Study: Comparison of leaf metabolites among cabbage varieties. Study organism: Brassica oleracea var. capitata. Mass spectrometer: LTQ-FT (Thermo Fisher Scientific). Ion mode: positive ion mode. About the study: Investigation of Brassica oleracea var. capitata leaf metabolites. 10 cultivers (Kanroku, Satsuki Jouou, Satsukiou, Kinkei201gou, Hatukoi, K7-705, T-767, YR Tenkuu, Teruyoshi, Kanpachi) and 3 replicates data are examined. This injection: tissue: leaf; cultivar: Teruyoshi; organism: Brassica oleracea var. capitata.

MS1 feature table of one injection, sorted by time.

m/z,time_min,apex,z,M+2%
311.001,0.21,4.2e4,-,-
309.997,0.49,2.2e5,-,-
235.180,0.49,1.5e5,1,-
376.038,0.51,5.2e4,-,-
378.035,0.51,4.9e4,-,-
609.269,0.65,3.8e4,-,-
376.039,0.77,4.5e4,-,-
308.002,0.80,2.4e5,-,-
378.037,0.80,4.4e4,-,-
235.180,0.85,1.4e5,-,-
376.038,1.03,6.5e4,-,-
235.180,1.11,1.8e5,-,-
609.269,1.14,6.8e4,-,-
235.180,1.29,1.7e5,-,-
235.180,1.42,1.7e5,1,-
376.038,1.42,7.1e4,-,-
378.035,1.42,5.7e4,-,-
309.004,1.42,4.3e4,-,-
810.417,1.65,6.1e5,2,-
308.001,1.65,5.7e5,1,82
235.180,1.65,2.4e5,1,-
311.995,1.65,1.4e5,-,-
376.038,1.65,9.2e4,1,9
311.001,1.65,7.5e4,-,-
267.951,1.65,5.4e4,-,-
540.613,1.65,5.3e4,3,-
818.415,1.65,4.8e4,2,-
265.954,1.65,4.7e4,1,-
609.238,1.65,4.6e4,1,-
376.038,1.78,6.3e4,-,-
235.180,1.91,1.5e5,-,-
609.269,1.93,3.8e4,-,-
308.001,2.27,4.0e5,1,-
235.180,2.27,2.0e5,1,-
311.995,2.27,9.9e4,1,2
309.004,2.27,6.3e4,-,-
311.001,2.27,5.9e4,-,-
265.954,2.27,4.1e4,-,-
308.001,2.37,2.5e5,-,-
307.998,2.45,6.2e4,-,-
609.269,2.45,5.8e4,1,-
307.994,2.45,4.3e4,1,88
810.900,2.48,6.9e4,-,-
378.035,2.86,4.5e4,-,-
308.000,2.97,4.2e5,1,89
311.995,2.97,1.1e5,1,-
311.001,2.97,5.7e4,-,-
810.399,2.99,9.6e4,1,4
376.038,2.99,7.6e4,-,-
810.874,2.99,7.3e4,1,-
236.184,2.99,4.8e4,-,-
265.953,2.99,4.0e4,-,-
235.179,2.99,4.0e4,-,-
267.951,2.99,3.8e4,-,-
235.180,3.15,1.6e5,-,-
308.002,3.32,2.1e5,-,-
235.180,3.32,1.3e5,-,-
311.001,3.32,3.9e4,-,-
311.995,3.40,9.3e4,1,9
376.038,3.40,7.5e4,1,84
309.004,3.40,4.8e4,-,-
309.995,3.40,3.9e4,-,-
311.001,3.43,4.8e4,-,-
376.038,3.85,5.9e4,-,-
378.035,3.85,4.7e4,-,-
309.004,3.85,3.9e4,-,-
308.000,4.08,4.1e5,1,1
311.995,4.08,1.0e5,1,-
810.400,4.08,7.8e4,2,-
378.035,4.08,5.9e4,1,33
311.001,4.08,5.8e4,-,-
307.998,4.08,5.7e4,-,-
265.954,4.08,3.9e4,-,-
267.951,4.08,3.7e4,-,-
810.417,4.25,4.6e5,2,-
810.374,4.25,7.2e4,2,-
1361.269,4.25,4.2e4,-,-
308.001,4.28,5.2e5,-,-
309.998,4.28,4.4e5,1,-
235.180,4.28,2.6e5,1,-
376.038,4.28,9.2e4,1,103
267.951,4.28,4.9e4,-,-
265.954,4.28,4.7e4,-,-
236.184,4.28,4.7e4,-,-
609.238,4.28,3.9e4,1,-
308.002,4.49,1.9e5,1,-
235.181,4.49,1.5e5,-,-
609.270,4.49,6.7e4,-,-
311.995,4.52,8.1e4,1,-
376.038,4.52,7.0e4,-,-
311.001,4.52,4.8e4,-,-
235.180,4.54,2.0e5,-,-
235.180,4.94,1.9e5,1,-
376.038,4.94,7.3e4,1,-
810.416,5.14,4.1e5,2,-
235.180,5.14,2.0e5,1,-
311.995,5.14,1.1e5,1,5
810.399,5.14,9.2e4,2,-
376.038,5.14,8.3e4,-,-
810.373,5.14,7.7e4,2,-
378.035,5.14,6.9e4,-,-
307.998,5.14,6.1e4,-,-
311.001,5.14,5.6e4,-,-
309.995,5.14,5.0e4,-,-
818.414,5.14,4.6e4,1,-
265.954,5.14,4.4e4,-,-
307.994,5.14,4.2e4,1,91
311.995,5.28,4.6e4,-,-
378.035,5.50,3.8e4,-,-
810.416,5.78,6.2e5,2,-
308.001,5.78,5.3e5,-,-
309.997,5.78,4.4e5,1,29
810.399,5.78,1.2e5,2,-
810.373,5.78,9.1e4,2,-
376.038,5.78,8.5e4,-,-
378.035,5.78,7.5e4,-,-
818.414,5.78,5.7e4,2,-
267.951,5.78,5.1e4,-,-
265.954,5.78,5.1e4,-,-
540.612,5.78,4.5e4,3,-
236.184,5.78,4.5e4,-,-
311.995,5.92,4.1e4,-,-
810.416,6.10,6.0e5,2,-
309.997,6.10,4.3e5,1,-
810.400,6.10,1.2e5,2,-
810.373,6.10,9.9e4,2,-
309.004,6.10,8.0e4,-,-
265.954,6.10,5.5e4,-,-
818.414,6.10,5.1e4,2,-
267.951,6.10,5.1e4,-,-
307.994,6.10,4.9e4,1,93
235.181,6.15,9.3e5,-,-
378.037,6.15,8.7e5,-,-
380.035,6.15,2.5e5,1,-
378.034,6.15,1.6e5,-,-
609.299,6.15,1.5e5,1,-
307.998,6.15,1.2e5,-,-
376.044,6.15,4.9e4,-,-
380.031,6.22,4.4e4,1,-
427.095,6.27,5.4e4,-,-
1189.434,6.32,6.1e4,1,-
382.082,6.37,3.8e4,-,-
276.119,6.40,3.5e5,1,-
618.234,6.40,3.0e5,1,-
381.079,6.40,2.7e5,1,8
494.153,6.40,1.6e5,-,-
276.117,6.40,6.6e4,-,-
276.114,6.40,5.1e4,-,-
458.186,6.44,3.4e5,-,-
723.195,6.44,1.5e5,1,-
360.146,6.44,8.6e4,-,-
157.097,6.44,5.0e4,-,-
446.186,6.44,4.6e4,-,-
490.176,6.47,3.6e5,1,-
1044.382,6.47,1.6e5,1,-
503.208,6.47,1.0e5,-,-
685.239,6.47,9.7e4,-,-
522.202,6.47,8.6e4,-,-
489.192,6.47,8.2e4,1,-
832.293,6.47,5.5e4,-,-
702.234,6.47,5.1e4,1,-
1386.496,6.47,5.1e4,-,-
343.123,6.47,4.8e4,-,-
490.161,6.47,4.8e4,-,-
360.150,6.50,6.5e5,1,-
702.266,6.50,3.5e5,1,-
360.141,6.50,8.5e4,1,-
1065.310,6.50,4.0e4,-,-
264.066,6.50,3.9e4,-,-
504.192,6.53,2.9e5,1,-
606.187,6.53,4.9e4,-,-
846.309,6.53,3.7e4,-,-
264.071,6.57,2.9e5,1,-
677.179,6.57,8.6e4,-,-
264.069,6.57,7.1e4,-,-
644.143,6.57,5.4e4,-,-
623.214,6.60,1.2e5,-,-
1119.724,6.60,3.8e4,-,-
381.079,6.66,1.6e5,-,-
377.041,6.71,5.0e4,1,-
263.016,6.74,8.4e4,-,-
242.087,6.81,1.1e5,-,-
810.415,6.84,1.3e5,1,-
1118.721,6.84,5.3e4,-,-
555.134,6.96,8.9e5,-,-
171.113,6.96,1.7e5,-,-
275.142,6.96,1.4e5,-,-
308.089,6.96,9.4e4,-,-
1495.751,6.96,7.4e4,-,-
348.070,6.96,6.7e4,-,-
223.535,6.96,6.6e4,-,-
159.111,6.99,8.5e4,-,-
159.112,6.99,8.0e4,-,-
379.038,6.99,5.0e4,-,-
159.113,7.04,1.9e5,-,-
380.032,7.41,8.6e4,-,-
266.232,7.55,4.3e4,-,-
376.029,7.58,5.3e4,-,-
1119.724,7.64,6.2e4,-,-
377.041,7.64,5.6e4,-,-
379.038,7.64,4.5e4,-,-
235.180,7.75,1.5e5,-,-
235.180,8.32,1.5e5,1,-
235.181,8.75,1.3e5,-,-
210.061,8.75,7.1e4,-,-
409.019,8.79,4.6e4,-,-
235.180,8.85,1.3e5,-,-
210.061,9.05,4.0e4,-,-
308.091,9.98,7.2e5,-,-
308.088,9.98,1.5e5,-,-
308.085,9.98,1.3e5,-,-
235.180,10.09,1.4e5,1,-
409.016,10.15,4.1e4,-,-
210.061,10.28,1.4e5,1,-
409.019,10.28,1.1e5,-,-
402.087,10.28,7.5e4,-,-
437.972,10.28,7.5e4,-,-
438.980,10.28,5.7e4,-,-
266.232,10.42,4.2e4,-,-
379.038,10.77,4.3e4,-,-
332.134,10.77,4.0e4,-,-
235.180,10.80,1.4e5,-,-
171.077,10.80,5.4e4,-,-
259.092,10.85,1.0e5,-,-
171.076,10.88,5.8e4,-,-
307.083,11.29,5.4e4,-,-
173.129,12.03,1.9e5,1,-
235.181,12.03,1.0e5,-,-
173.128,12.06,3.6e5,1,-
173.126,12.06,6.5e4,-,-
173.126,12.09,8.4e4,-,-
1232.789,12.09,5.7e4,1,-
173.128,12.12,3.8e5,1,-
263.142,12.15,9.8e4,-,-
182.081,12.22,1.2e5,-,-
223.108,12.22,1.1e5,-,-
297.039,12.26,7.2e4,-,-
377.041,12.26,5.6e4,-,-
376.029,12.26,5.1e4,-,-
235.180,12.29,1.7e5,1,-
379.038,12.38,4.3e4,-,-
173.128,12.53,4.0e5,1,-
173.128,12.53,3.6e5,1,-
384.222,12.53,2.0e5,-,-
173.127,12.53,9.3e4,-,-
173.126,12.53,7.3e4,-,-
132.102,12.53,4.2e4,-,-
609.256,12.56,7.3e4,-,-
609.269,12.56,7.0e4,-,-
379.038,12.74,4.7e4,-,-
270.154,12.78,1.8e5,1,-
253.128,12.78,7.4e4,-,-
270.153,12.78,5.9e4,1,-
235.180,12.96,1.7e5,-,-
781.260,12.99,4.6e4,1,-
798.287,12.99,4.0e4,1,-
391.084,13.14,5.3e4,-,-
235.180,13.54,1.8e5,1,-
469.353,13.54,5.0e4,-,-
325.139,13.72,9.9e5,1,-
325.136,13.72,1.7e5,-,-
644.266,13.72,3.8e4,-,-
469.353,13.94,4.6e4,1,-
266.232,14.25,4.1e4,-,-
236.184,14.35,3.9e4,-,-
337.160,14.38,4.3e4,-,-
412.196,14.49,1.8e5,1,-
506.186,14.49,8.4e4,-,-
191.121,14.52,4.5e4,-,-
163.090,14.55,8.8e4,-,-
811.417,14.55,8.2e4,-,-
311.142,14.63,6.1e5,1,-
311.140,14.63,1.4e5,1,-
311.136,14.63,9.8e4,-,-
379.038,14.63,4.5e4,-,-
207.113,14.65,5.2e5,1,-
166.086,14.65,3.6e5,-,-
166.085,14.65,5.8e4,-,-
207.112,14.70,1.2e5,1,-
207.110,14.70,8.3e4,1,-
166.084,14.70,6.7e4,-,-
207.113,14.75,1.6e5,-,-
380.032,14.78,1.0e5,1,-
471.103,14.81,1.2e5,-,-
482.089,14.89,4.3e4,-,-
379.038,14.99,4.8e4,1,-
236.184,14.99,4.5e4,-,-
536.197,15.02,7.2e4,-,-
442.207,15.06,2.7e5,1,-
442.194,15.06,3.9e4,-,-
235.180,15.19,2.0e5,-,-
354.078,15.22,2.2e5,1,13
354.076,15.22,4.4e4,-,-
472.217,15.47,1.2e5,-,-
235.180,15.62,2.2e5,-,-
485.119,15.74,5.3e5,1,15
485.104,15.74,7.5e4,-,-
235.180,15.82,2.3e5,-,-
236.184,15.92,4.7e4,-,-
256.175,15.95,4.5e4,-,-
266.232,16.00,4.4e4,-,-
342.104,16.10,4.9e4,-,-
540.612,16.26,4.7e4,3,-
469.353,16.33,4.7e4,1,-
810.373,16.39,4.0e4,-,-
235.180,16.54,2.5e5,-,-
355.102,16.60,7.5e5,1,2
355.099,16.60,1.4e5,1,12
726.224,16.60,1.1e5,1,-
355.094,16.60,1.0e5,1,-
372.128,16.60,6.3e4,1,-
1119.724,16.78,8.7e4,-,-
810.414,16.90,1.9e5,2,-
1123.676,17.00,5.9e4,1,21
236.184,17.03,5.0e4,-,-
205.097,17.09,4.3e5,-,-
246.123,17.09,1.9e5,-,-
205.096,17.09,1.0e5,-,-
205.094,17.09,8.3e4,-,-
246.122,17.09,5.2e4,-,-
670.184,17.14,9.8e4,-,-
653.158,17.17,2.6e5,-,-
466.095,17.23,9.9e5,1,10
369.111,17.23,8.8e5,1,5
817.173,17.23,4.2e5,1,13
483.121,17.23,2.4e5,1,11
914.156,17.23,2.0e5,1,12
449.068,17.23,1.6e5,1,13
931.183,17.23,1.5e5,1,15
369.102,17.23,1.4e5,1,29
834.199,17.23,1.2e5,1,-
817.156,17.23,9.1e4,1,-
817.129,17.23,7.1e4,1,-
897.129,17.23,5.6e4,-,-
544.014,17.23,4.8e4,-,-
1101.696,17.26,2.2e5,1,25
369.108,17.26,1.6e5,-,-
466.088,17.26,9.6e4,-,-
466.101,17.26,8.1e4,1,-
1057.341,17.26,6.1e4,1,19
484.124,17.32,4.1e4,-,-
376.042,17.32,3.7e4,-,-
235.180,17.54,2.4e5,-,-
566.207,17.59,1.7e5,1,-
351.166,17.59,7.8e4,-,-
702.296,17.66,1.5e5,-,-
236.184,17.66,5.3e4,-,-
374.144,17.66,4.9e4,-,-
469.353,17.84,4.2e4,-,-
378.039,17.88,3.9e4,1,-
540.612,18.10,4.8e4,-,-
235.180,18.13,2.5e5,-,-
266.232,18.16,4.5e4,-,-
404.155,18.20,4.8e4,-,-
386.050,18.24,2.0e5,1,-
235.180,18.31,2.5e5,-,-
339.107,18.34,2.4e5,1,-
339.104,18.34,5.3e4,1,-
355.102,18.37,1.8e5,-,-
318.149,18.43,2.0e5,1,-
318.156,18.47,1.1e6,1,-
318.153,18.47,2.1e5,1,-
441.099,18.50,4.5e4,-,-
235.180,18.53,2.8e5,1,-
700.280,18.59,2.3e5,1,-
496.098,18.71,4.6e4,-,-
399.122,18.74,7.0e5,1,4
496.105,18.74,5.9e5,1,14
877.194,18.74,1.4e5,-,-
399.118,18.74,1.2e5,-,-
479.078,18.74,1.2e5,-,-
399.111,18.74,9.0e4,-,-
974.177,18.74,8.9e4,-,-
991.203,18.74,4.8e4,-,-
1087.352,18.74,4.3e4,1,-
513.131,18.78,9.3e4,1,-
470.104,18.89,1.6e5,-,-
380.032,18.89,1.3e5,1,15
236.184,18.89,6.1e4,-,-
457.127,18.96,1.7e5,-,-
613.126,18.96,6.5e4,-,-
387.128,18.96,5.9e4,-,-
369.118,18.96,4.1e4,-,-
620.270,18.96,4.1e4,-,-
332.171,19.06,1.4e5,-,-
633.202,19.11,7.9e4,-,-
874.297,19.11,4.8e4,-,-
266.232,19.11,4.7e4,-,-
663.212,19.18,7.9e4,-,-
310.165,19.33,1.5e5,1,-
556.105,19.36,7.4e5,1,5
404.155,19.36,2.6e5,1,-
790.276,19.36,5.7e4,1,-
404.151,19.36,4.2e4,-,-
387.201,19.49,2.6e5,-,-
387.197,19.49,4.4e4,-,-
387.191,19.49,4.1e4,-,-
469.353,19.52,4.8e4,-,-
556.105,19.89,5.0e4,-,-
540.946,19.96,4.3e4,-,-
